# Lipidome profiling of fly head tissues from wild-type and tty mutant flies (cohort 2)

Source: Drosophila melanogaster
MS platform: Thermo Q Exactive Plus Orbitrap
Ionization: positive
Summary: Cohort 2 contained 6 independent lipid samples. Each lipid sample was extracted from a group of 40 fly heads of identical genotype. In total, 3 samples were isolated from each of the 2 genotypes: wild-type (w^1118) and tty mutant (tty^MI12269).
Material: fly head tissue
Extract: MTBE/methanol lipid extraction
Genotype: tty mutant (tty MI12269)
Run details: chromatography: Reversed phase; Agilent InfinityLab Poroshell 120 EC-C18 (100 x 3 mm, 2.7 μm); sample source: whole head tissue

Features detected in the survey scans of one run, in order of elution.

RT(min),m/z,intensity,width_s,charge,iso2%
11.32,939.910,2.0e5,5,2,-
11.32,943.420,1.7e5,13,-,-
11.33,406.344,7.6e5,12,1,32
11.33,905.403,3.8e5,13,-,-
11.33,918.887,2.2e5,7,2,-
11.33,944.417,1.9e5,13,1,21
11.34,371.307,1.3e5,10,-,-
11.35,902.896,1.2e6,8,1,-
11.35,389.317,8.1e5,12,1,32
11.35,335.330,2.5e5,12,-,-
11.35,356.292,1.8e5,16,-,-
11.35,915.837,1.6e5,9,-,-
11.35,334.310,1.4e5,16,-,-
11.36,989.352,9.1e5,10,1,-
11.36,1046.962,6.3e5,8,2,-
11.36,1185.571,3.5e5,10,1,36
11.36,904.620,1.7e5,12,2,-
11.36,414.300,1.6e5,12,-,-
11.36,365.266,1.5e5,17,-,-
11.36,1087.462,1.5e5,8,2,-
11.38,915.335,1.4e5,9,1,-
11.38,1046.460,4.3e5,8,-,-
11.38,888.377,3.8e5,13,-,-
11.38,465.217,3.7e5,10,-,-
11.38,415.273,3.3e5,11,-,-
11.38,948.852,2.6e5,7,2,-
11.38,882.607,2.4e5,10,2,-
11.38,1047.965,1.8e5,8,-,-
11.38,968.687,1.5e5,15,-,-
11.39,421.277,2.9e5,11,1,16
11.39,547.458,1.7e5,12,1,-
11.39,991.358,1.6e5,11,-,-
11.40,310.310,8.5e5,12,1,-
11.40,318.938,3.4e5,23,-,-
11.40,355.215,3.0e5,11,1,-
11.40,317.185,2.9e5,10,-,-
11.41,332.292,1.2e6,12,1,-
11.41,384.217,3.6e5,10,-,-
11.41,478.177,3.1e5,11,1,22
11.41,579.433,2.2e5,10,-,-
11.41,459.352,1.9e5,10,-,-
11.41,522.436,1.7e5,12,-,-
11.41,345.218,1.5e5,11,-,-
11.41,365.302,1.3e5,16,-,-
11.41,415.236,1.3e5,10,-,-
11.42,341.305,3.4e5,15,-,-
11.42,948.350,2.4e5,9,-,-
11.42,552.413,1.5e5,7,-,-
11.44,443.222,2.3e5,11,1,17
11.44,488.446,1.5e5,14,1,-
11.45,359.315,1.2e6,12,1,-
11.45,376.342,1.1e6,12,1,-
11.45,377.197,4.1e5,10,1,-
11.45,861.095,2.2e5,14,2,-
11.45,463.300,1.8e5,9,-,-
11.45,465.207,1.7e5,26,-,-
11.45,393.169,1.7e5,11,-,-
11.45,459.200,2.5e5,11,-,-
11.45,397.271,2.2e5,14,1,-
11.45,411.325,2.2e5,14,-,-
11.45,405.185,1.6e5,22,-,-
11.46,463.318,1.3e5,11,-,-
11.47,557.208,5.0e5,11,-,-
11.47,546.507,3.5e5,17,-,-
11.48,437.287,1.3e6,13,-,-
11.48,860.593,2.1e5,13,-,-
11.50,502.410,1.4e5,11,-,-
11.51,451.318,7.3e5,13,1,-
11.51,438.290,3.3e5,12,-,-
11.51,838.580,2.7e5,13,2,-
11.51,605.449,2.0e5,6,1,-
11.52,545.504,9.4e5,17,-,-
11.52,562.164,4.4e5,11,-,-
11.52,483.365,1.6e5,10,1,-
11.53,788.551,1.8e5,13,-,-
11.53,478.410,1.6e5,11,-,-
11.53,430.888,1.5e5,46,-,-
11.53,396.334,1.4e5,13,-,-
11.54,377.320,3.2e5,12,1,-
11.54,816.567,2.5e5,13,-,-
11.54,485.216,1.8e5,17,-,-
11.55,334.270,2.4e5,9,-,-
11.56,305.244,3.9e5,9,1,-
11.56,872.527,2.4e5,12,-,-
11.56,839.583,1.5e5,12,-,-
11.57,486.442,2.4e5,12,-,-
11.57,425.311,2.1e5,12,1,-
11.57,603.465,1.6e5,10,-,-
11.57,321.210,1.5e5,10,-,-
11.57,817.570,1.3e5,10,-,-
11.57,343.200,9.8e5,12,1,9
11.57,491.233,4.8e5,15,1,-
11.57,395.330,4.2e5,12,-,-
11.57,421.185,2.2e5,12,-,-
11.57,381.267,1.8e5,11,1,-
11.57,877.483,1.4e5,12,-,-
11.57,461.323,1.3e5,11,-,-
11.58,397.203,1.7e5,11,-,-
11.59,631.464,1.1e6,10,1,10
11.59,403.213,8.5e5,12,-,-
